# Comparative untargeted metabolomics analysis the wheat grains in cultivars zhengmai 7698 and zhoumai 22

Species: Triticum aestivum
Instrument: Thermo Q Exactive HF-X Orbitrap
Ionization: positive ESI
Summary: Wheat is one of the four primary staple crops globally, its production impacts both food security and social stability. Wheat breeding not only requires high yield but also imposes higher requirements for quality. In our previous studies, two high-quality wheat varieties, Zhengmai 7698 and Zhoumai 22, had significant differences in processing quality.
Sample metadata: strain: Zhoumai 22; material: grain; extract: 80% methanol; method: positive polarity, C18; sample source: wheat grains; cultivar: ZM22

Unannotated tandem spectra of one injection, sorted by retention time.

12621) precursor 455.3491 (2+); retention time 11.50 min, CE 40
319.194, Intensität 100
337.205, Intensität 75
311.189, Intensität 45
599.503, Intensität 22
293.179, Intensität 22
81.071, Intensität 21
95.086, Intensität 20
329.200, Intensität 20
161.030, Intensität 19
67.055, Intensität 18
136.931, Intensität 15
215.322, Intensität 14
320.198, Intensität 14
337.272, Intensität 14
473.197, Intensität 13
423.298, Intensität 13
427.185, Intensität 12
351.219, Intensität 12
154.942, Intensität 12
502.327, Intensität 11
573.489, Intensität 11
395.305, Intensität 10

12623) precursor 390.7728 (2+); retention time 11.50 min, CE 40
321.228, Intensität 100
478.329, Intensität 78
86.097, Intensität 47
303.217, Intensität 37
322.230, Intensität 26
149.023, Intensität 23
215.544, Intensität 22
339.238, Intensität 20
479.332, Intensität 16
125.000, Intensität 15
163.016, Intensität 15
57.071, Intensität 10
335.243, Intensität 9
304.221, Intensität 8
71.074, Intensität 7
67.055, Intensität 7
95.086, Intensität 6
323.227, Intensität 6
71.086, Intensität 6
81.071, Intensität 6
246.945, Intensität 6
69.071, Intensität 6

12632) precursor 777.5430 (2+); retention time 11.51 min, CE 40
473.198, Intensität 100
455.187, Intensität 40
777.545, Intensität 39
136.931, Intensität 37
154.942, Intensität 30
319.195, Intensität 27
210.968, Intensität 25
337.205, Intensität 17
228.979, Intensität 14
502.329, Intensität 13
172.953, Intensität 12
192.958, Intensität 12
478.329, Intensität 10
184.074, Intensität 10
442.202, Intensität 7
487.212, Intensität 7
649.423, Intensität 6
399.161, Intensität 6
125.000, Intensität 6
163.016, Intensität 5
1052.756, Intensität 5
306.279, Intensität 5

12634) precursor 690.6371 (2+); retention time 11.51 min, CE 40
690.638, Intensität 100
215.767, Intensität 2
215.740, Intensität 2
300.961, Intensität 1
184.074, Intensität 1

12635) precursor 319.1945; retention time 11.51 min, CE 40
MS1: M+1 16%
319.194, Intensität 100
56.965, Intensität 20
110.976, Intensität 8
260.113, Intensität 7
206.929, Intensität 5
71.952, Intensität 5
200.092, Intensität 5
128.986, Intensität 4
84.959, Intensität 4
160.923, Intensität 4
97.968, Intensität 3
56.968, Intensität 3
215.754, Intensität 3
302.763, Intensität 3
159.065, Intensität 3
224.939, Intensität 3
239.096, Intensität 2
171.032, Intensität 2
188.918, Intensität 2
90.976, Intensität 2
119.016, Intensität 2
137.026, Intensität 2

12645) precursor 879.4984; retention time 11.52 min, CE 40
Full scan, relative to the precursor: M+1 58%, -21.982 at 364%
286.990, Intensität 100
879.493, Intensität 37
124.938, Intensität 7
268.979, Intensität 5
67.055, Intensität 5
461.203, Intensität 5
81.070, Intensität 5
95.086, Intensität 4
142.948, Intensität 3
300.951, Intensität 3
305.000, Intensität 3
69.070, Intensität 3
437.201, Intensität 2
93.071, Intensität 2

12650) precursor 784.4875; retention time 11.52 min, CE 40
184.074, Intensität 100
461.204, Intensität 42
86.097, Intensität 21
124.938, Intensität 19
125.000, Intensität 17
60.082, Intensität 4
142.948, Intensität 4
185.077, Intensität 3
462.206, Intensität 2
300.971, Intensität 2

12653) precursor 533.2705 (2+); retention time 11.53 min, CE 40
510.268, Intensität 100
510.771, Intensität 45
319.195, Intensität 17
298.127, Intensität 17
297.119, Intensität 15
90.977, Intensität 15
519.343, Intensität 13
350.894, Intensität 12
337.206, Intensität 11
370.148, Intensität 11
378.145, Intensität 10
215.638, Intensität 10
321.211, Intensität 9
98.976, Intensität 9
339.221, Intensität 9
369.141, Intensität 9
379.153, Intensität 9
84.960, Intensität 9
501.324, Intensität 8
110.975, Intensität 6
282.906, Intensität 6
232.929, Intensität 6

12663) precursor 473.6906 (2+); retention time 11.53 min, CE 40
473.690, Intensität 100
585.145, Intensität 61
362.236, Intensität 54
350.237, Intensität 20
84.960, Intensität 16
256.905, Intensität 15
238.894, Intensität 14
586.148, Intensität 13
214.006, Intensität 10
220.884, Intensität 9
363.240, Intensität 9
319.194, Intensität 8
232.929, Intensität 8
348.221, Intensität 8
332.227, Intensität 7
492.193, Intensität 6
136.931, Intensität 6
192.889, Intensität 5
337.205, Intensität 5
154.942, Intensität 5
252.127, Intensität 5
186.923, Intensität 4

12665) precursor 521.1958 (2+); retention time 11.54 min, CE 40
507.198, Intensität 100
507.700, Intensität 40
498.194, Intensität 29
319.194, Intensität 21
498.695, Intensität 14
337.205, Intensität 13
274.052, Intensität 10
84.960, Intensität 8
313.204, Intensität 7
81.070, Intensität 7
456.181, Intensität 7
283.057, Intensität 6
508.201, Intensität 6
95.086, Intensität 6
465.959, Intensität 6
473.130, Intensität 6
484.197, Intensität 6
447.177, Intensität 6
232.929, Intensität 6
575.502, Intensität 5
475.196, Intensität 5
192.889, Intensität 5

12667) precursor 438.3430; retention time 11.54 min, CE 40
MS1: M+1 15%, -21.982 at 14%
406.316, Intensität 100
378.321, Intensität 62
396.332, Intensität 60
424.327, Intensität 41
438.342, Intensität 39
376.307, Intensität 20
410.272, Intensität 18
407.320, Intensität 14
319.194, Intensität 10
136.931, Intensität 10
337.205, Intensität 8
379.326, Intensität 8
300.978, Intensität 8
154.942, Intensität 7
360.312, Intensität 7
397.334, Intensität 7
425.331, Intensität 6
374.290, Intensität 6
358.297, Intensität 6
410.345, Intensität 5
90.977, Intensität 5
89.964, Intensität 5

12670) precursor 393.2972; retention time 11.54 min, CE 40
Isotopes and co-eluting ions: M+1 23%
393.298, Intensität 100
232.929, Intensität 11
158.928, Intensität 6
250.939, Intensität 5
84.960, Intensität 5
214.917, Intensität 4
377.762, Intensität 2
186.923, Intensität 2
346.910, Intensität 2
204.934, Intensität 2
176.939, Intensität 2
366.269, Intensität 1
281.172, Intensität 1
300.982, Intensität 1
319.195, Intensität 1
364.920, Intensität 1
56.965, Intensität 1
246.945, Intensität 1
300.940, Intensität 1
337.205, Intensität 1
64.978, Intensität 1
378.261, Intensität 1

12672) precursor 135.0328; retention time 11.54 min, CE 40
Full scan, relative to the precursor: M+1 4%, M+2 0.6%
70.981, Intensität 100
84.960, Intensität 44
56.966, Intensität 37
71.953, Intensität 27
88.991, Intensität 20
56.963, Intensität 6

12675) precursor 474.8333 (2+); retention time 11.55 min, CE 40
232.928, Intensität 100
362.886, Intensität 46
214.918, Intensität 45
250.939, Intensität 38
158.928, Intensität 38
380.897, Intensität 31
186.923, Intensität 30
84.960, Intensität 22
204.934, Intensität 14
474.832, Intensität 14
344.876, Intensität 11
586.150, Intensität 10
492.843, Intensität 10
362.237, Intensität 10
585.146, Intensität 9
363.240, Intensität 8
176.939, Intensität 8
246.944, Intensität 7
376.902, Intensität 6
238.894, Intensität 5
215.215, Intensität 4
256.905, Intensität 4

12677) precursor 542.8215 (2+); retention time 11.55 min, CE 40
232.928, Intensität 100
474.833, Intensität 55
529.321, Intensität 51
214.918, Intensität 50
492.844, Intensität 44
84.960, Intensität 41
250.939, Intensität 35
282.905, Intensität 35
186.923, Intensität 24
511.310, Intensität 22
158.928, Intensität 20
362.887, Intensität 20
412.862, Intensität 19
104.107, Intensität 13
380.897, Intensität 13
204.934, Intensität 11
214.810, Intensität 11
214.783, Intensität 10
483.249, Intensität 8
246.944, Intensität 7
300.916, Intensität 6
86.097, Intensität 6

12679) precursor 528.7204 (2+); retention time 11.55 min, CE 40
232.928, Intensität 100
481.936, Intensität 73
575.503, Intensität 53
158.928, Intensität 47
250.939, Intensität 47
214.918, Intensität 40
84.960, Intensität 39
86.097, Intensität 39
528.720, Intensität 39
186.923, Intensität 28
310.915, Intensität 28
842.521, Intensität 27
204.934, Intensität 18
502.330, Intensität 17
576.507, Intensität 16
213.621, Intensität 15
81.070, Intensität 14
180.957, Intensität 13
319.195, Intensität 13
95.086, Intensität 13
533.313, Intensität 12
176.938, Intensität 12

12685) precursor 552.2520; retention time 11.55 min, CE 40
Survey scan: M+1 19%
232.928, Intensität 100
158.928, Intensität 56
250.939, Intensität 45
524.257, Intensität 45
84.960, Intensität 32
214.918, Intensität 29
186.923, Intensität 21
204.934, Intensität 19
176.938, Intensität 13
246.944, Intensität 10
552.253, Intensität 9
394.300, Intensität 8
506.247, Intensität 7
264.956, Intensität 4
222.944, Intensität 4
130.933, Intensität 3
255.945, Intensität 3
525.261, Intensität 3
376.289, Intensität 3
300.979, Intensität 2
184.074, Intensität 2
102.970, Intensität 2

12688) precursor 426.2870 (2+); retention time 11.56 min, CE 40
426.286, Intensität 100
398.292, Intensität 90
319.194, Intensität 39
380.282, Intensität 33
532.376, Intensität 32
337.205, Intensität 31
213.572, Intensität 29
86.097, Intensität 28
88.953, Intensität 24
396.276, Intensität 15
339.221, Intensität 14
378.266, Intensität 13
321.210, Intensität 12
367.250, Intensität 10
399.296, Intensität 10
163.016, Intensität 9
232.928, Intensität 9
125.000, Intensität 9
394.255, Intensität 9
533.377, Intensität 8
300.966, Intensität 8
349.242, Intensität 8

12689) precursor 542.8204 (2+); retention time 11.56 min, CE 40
232.928, Intensität 100
214.918, Intensität 68
529.320, Intensität 66
474.833, Intensität 56
84.960, Intensität 51
492.844, Intensität 44
250.939, Intensität 35
282.905, Intensität 32
511.309, Intensität 26
186.923, Intensität 26
158.928, Intensität 22
412.864, Intensität 20
362.887, Intensität 18
215.163, Intensität 15
380.896, Intensität 13
204.934, Intensität 11
104.107, Intensität 10
430.871, Intensität 7
547.324, Intensität 7
176.939, Intensität 7
501.325, Intensität 6
215.137, Intensität 6

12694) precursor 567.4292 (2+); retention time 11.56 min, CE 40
319.195, Intensität 100
478.329, Intensität 99
337.205, Intensität 78
86.097, Intensität 32
398.762, Intensität 30
479.332, Intensität 18
163.016, Intensität 16
320.198, Intensität 14
125.000, Intensität 11
338.208, Intensität 11
351.221, Intensität 10
313.205, Intensität 10
399.264, Intensität 10
419.256, Intensität 7
184.074, Intensität 6
502.334, Intensität 6
311.311, Intensität 4
95.086, Intensität 4
300.985, Intensität 4
232.929, Intensität 3
283.283, Intensität 3
360.220, Intensität 3

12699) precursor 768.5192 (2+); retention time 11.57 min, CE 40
184.073, Intensität 100
778.471, Intensität 39
473.197, Intensität 30
758.568, Intensität 17
125.000, Intensität 15
779.472, Intensität 15
218.096, Intensität 15
306.279, Intensität 15
136.931, Intensität 13
599.505, Intensität 12
154.942, Intensität 10
455.187, Intensität 9
210.968, Intensität 9
319.194, Intensität 9
172.952, Intensität 6
337.205, Intensität 6
759.579, Intensität 6
228.979, Intensität 5
192.957, Intensität 4
300.949, Intensität 4
170.058, Intensität 4
478.334, Intensität 4

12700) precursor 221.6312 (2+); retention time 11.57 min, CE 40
90.977, Intensität 100
206.929, Intensität 48
160.923, Intensität 39
224.940, Intensität 34
132.929, Intensität 32
84.960, Intensität 29
178.934, Intensität 23
188.919, Intensität 18
58.066, Intensität 17
189.150, Intensität 16
198.155, Intensität 16
114.918, Intensität 9
138.091, Intensität 8
214.360, Intensität 7
96.081, Intensität 7
207.161, Intensität 6
196.945, Intensität 6
56.966, Intensität 5
207.053, Intensität 4
189.043, Intensität 4
70.981, Intensität 4
162.128, Intensität 4

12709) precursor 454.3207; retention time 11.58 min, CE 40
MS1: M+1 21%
422.294, Intensität 100
394.299, Intensität 80
376.289, Intensität 31
84.960, Intensität 30
392.284, Intensität 14
374.273, Intensität 12
423.297, Intensität 11
395.302, Intensität 8
319.195, Intensität 7
56.966, Intensität 6
337.205, Intensität 5
311.190, Intensität 3
372.257, Intensität 3
377.293, Intensität 3
198.080, Intensität 3
390.269, Intensität 3
408.315, Intensität 3
136.931, Intensität 2

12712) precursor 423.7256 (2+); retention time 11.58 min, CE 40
395.302, Intensität 100
377.292, Intensität 38
84.960, Intensität 28
393.287, Intensität 20
375.276, Intensität 16
396.303, Intensität 13
400.723, Intensität 11
394.297, Intensität 7
401.224, Intensität 7
378.292, Intensität 5
376.285, Intensität 4
373.260, Intensität 4
391.270, Intensität 3
409.320, Intensität 3
413.310, Intensität 3

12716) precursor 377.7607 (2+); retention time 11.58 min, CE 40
377.761, Intensität 100
232.928, Intensität 16
395.303, Intensität 14
233.932, Intensität 13
158.928, Intensität 11
98.976, Intensität 8
56.966, Intensität 8
283.195, Intensität 8
84.960, Intensität 8
250.939, Intensität 7
97.029, Intensität 6
251.942, Intensität 5
158.997, Intensität 5
363.890, Intensität 5
214.918, Intensität 5
186.923, Intensität 5
354.233, Intensität 4
336.220, Intensität 4
215.921, Intensität 4
204.933, Intensität 4
398.273, Intensität 3
381.899, Intensität 3

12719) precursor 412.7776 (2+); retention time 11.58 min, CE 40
282.905, Intensität 100
319.195, Intensität 76
339.221, Intensität 67
86.097, Intensität 59
337.205, Intensität 55
232.928, Intensität 54
504.344, Intensität 54
506.360, Intensität 53
321.210, Intensität 46
301.141, Intensität 34
214.552, Intensität 29
236.921, Intensität 28
163.016, Intensität 26
366.879, Intensität 25
250.939, Intensität 24
84.960, Intensität 23
125.000, Intensität 22
320.198, Intensität 21
300.915, Intensität 20
158.928, Intensität 19
214.917, Intensität 18
189.016, Intensität 18

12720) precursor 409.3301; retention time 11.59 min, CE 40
232.928, Intensität 100
158.928, Intensität 64
362.886, Intensität 40
250.939, Intensität 38
214.918, Intensität 35
84.960, Intensität 34
186.923, Intensität 27
380.897, Intensität 23
395.303, Intensität 21
409.328, Intensität 21
204.934, Intensität 16
176.939, Intensität 13
344.876, Intensität 11
377.293, Intensität 9
319.195, Intensität 8
246.944, Intensität 8
56.966, Intensität 5
337.204, Intensität 5
387.190, Intensität 4
376.903, Intensität 4
317.179, Intensität 4
136.931, Intensität 4

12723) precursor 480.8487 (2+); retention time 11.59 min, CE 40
457.221, Intensität 100
457.724, Intensität 47
458.216, Intensität 34
350.893, Intensität 29
206.929, Intensität 21
449.340, Intensität 20
188.918, Intensität 20
282.905, Intensität 19
90.977, Intensität 18
336.887, Intensität 15
232.928, Intensität 14
86.098, Intensität 14
412.863, Intensität 14
449.151, Intensität 10
319.194, Intensität 10
448.833, Intensität 9
214.917, Intensität 8
224.940, Intensität 8
136.931, Intensität 8
354.898, Intensität 8
160.923, Intensität 7
192.889, Intensität 7

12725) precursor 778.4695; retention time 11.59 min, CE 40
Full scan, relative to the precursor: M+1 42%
473.197, Intensität 100
136.931, Intensität 81
154.942, Intensität 80
778.466, Intensität 62
455.187, Intensität 56
210.968, Intensität 49
319.194, Intensität 37
172.952, Intensität 26
228.979, Intensität 23
337.205, Intensität 23
192.958, Intensität 21
86.097, Intensität 18
118.921, Intensität 10
399.162, Intensität 9
306.279, Intensität 8
442.201, Intensität 8
184.073, Intensität 6
56.965, Intensität 6
478.328, Intensität 6
300.945, Intensität 5
502.330, Intensität 5
474.200, Intensität 5

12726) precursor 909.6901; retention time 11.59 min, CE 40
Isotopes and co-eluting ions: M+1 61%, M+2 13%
81.070, Intensität 100
95.086, Intensität 86
67.055, Intensität 86
300.983, Intensität 85
335.220, Intensität 82
863.417, Intensität 66
101.082, Intensität 65
101.073, Intensität 62
93.070, Intensität 51
300.937, Intensität 50
629.468, Intensität 50
71.086, Intensität 48
79.055, Intensität 44
300.918, Intensität 41
586.145, Intensität 37
653.467, Intensität 36
360.757, Intensität 31
814.455, Intensität 29
